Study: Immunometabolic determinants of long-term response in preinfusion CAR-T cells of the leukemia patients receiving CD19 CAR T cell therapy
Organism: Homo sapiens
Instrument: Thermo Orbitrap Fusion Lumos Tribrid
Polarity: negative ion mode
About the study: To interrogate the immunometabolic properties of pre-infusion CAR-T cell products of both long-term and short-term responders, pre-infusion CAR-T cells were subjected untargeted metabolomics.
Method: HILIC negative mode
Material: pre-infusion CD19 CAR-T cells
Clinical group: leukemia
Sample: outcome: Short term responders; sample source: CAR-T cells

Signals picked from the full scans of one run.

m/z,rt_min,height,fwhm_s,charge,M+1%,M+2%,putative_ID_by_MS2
111.0200,9.86,2.8e5,4,-,-,-,
75.0088,9.97,5.4e5,3,-,-,-,
111.0200,9.97,3.0e5,6,-,-,-,
96.9696,9.99,2.2e6,12,-,-,-,
111.0200,10.09,3.0e5,8,-,-,-,
96.9697,10.13,1.9e6,4,-,-,-,
96.9696,10.19,2.0e6,3,-,-,-,
96.9696,10.33,2.0e6,2,-,-,-,
111.0200,10.35,3.1e5,6,-,-,-,
96.9696,10.36,2.1e6,14,-,-,-,
111.0200,10.45,3.1e5,5,-,-,-,
111.0200,10.49,2.9e5,2,-,-,-,
78.9591,10.50,9.6e5,3,-,-,-,
268.9421,10.50,4.0e5,108,-,-,-,
89.0244,10.55,5.4e5,16,-,-,-,C3H5O3-
234.9757,10.56,3.7e5,139,-,-,-,
96.9696,10.62,1.8e6,41,-,-,-,
111.0200,10.66,3.2e5,11,-,-,-,
210.9098,10.73,3.5e5,109,-,-,-,
112.9993,10.77,2.9e5,15,-,-,-,
111.0200,10.79,3.3e5,9,-,-,-,
112.9993,10.97,3.0e5,9,-,-,-,
117.0194,11.19,6.5e5,34,-,-,-,
112.9993,11.27,3.3e5,24,-,-,-,
217.0029,11.35,1.5e6,44,-,-,-,
96.9696,11.35,1.1e6,53,-,-,-,
232.9753,11.42,1.8e6,105,1,6,-,
134.0472,11.44,1.7e6,207,-,-,-,Adenine; C5H5N5 [M-H]-
75.0087,11.46,7.6e5,134,-,-,-,
89.0244,11.52,9.2e5,108,-,-,-,C3H5O3-
111.0200,11.52,4.1e5,27,-,-,-,
112.9993,11.60,3.1e5,6,-,-,-,
111.0200,11.66,3.6e5,6,-,-,-,
111.0201,11.77,3.3e5,16,-,-,-,
112.9856,12.09,1.5e6,35,-,-,-,C2F3O2-
112.9856,12.70,2.5e6,38,-,-,-,
112.9857,12.83,2.7e6,2,-,-,-,
112.9856,13.11,3.8e6,18,-,-,-,
75.0087,13.19,3.1e5,42,-,-,-,
75.0087,13.70,2.9e5,7,-,-,-,
112.9856,13.84,6.2e6,54,-,-,-,
75.0087,13.88,2.9e5,5,-,-,-,
202.0643,14.09,4.0e5,9,-,-,-,
75.0087,14.11,3.1e5,14,-,-,-,
75.0087,14.18,3.1e5,4,-,-,-,
112.9857,14.19,6.4e6,15,-,-,-,
75.0087,14.24,2.9e5,10,-,-,-,
135.9451,14.38,3.8e5,58,-,-,-,
75.0087,14.55,2.9e5,12,-,-,-,
202.0895,14.55,2.9e5,13,-,-,-,
202.0898,14.64,3.5e5,7,-,-,-,
75.0087,14.76,2.8e5,5,-,-,-,
121.0295,14.87,3.2e5,241,-,-,-,
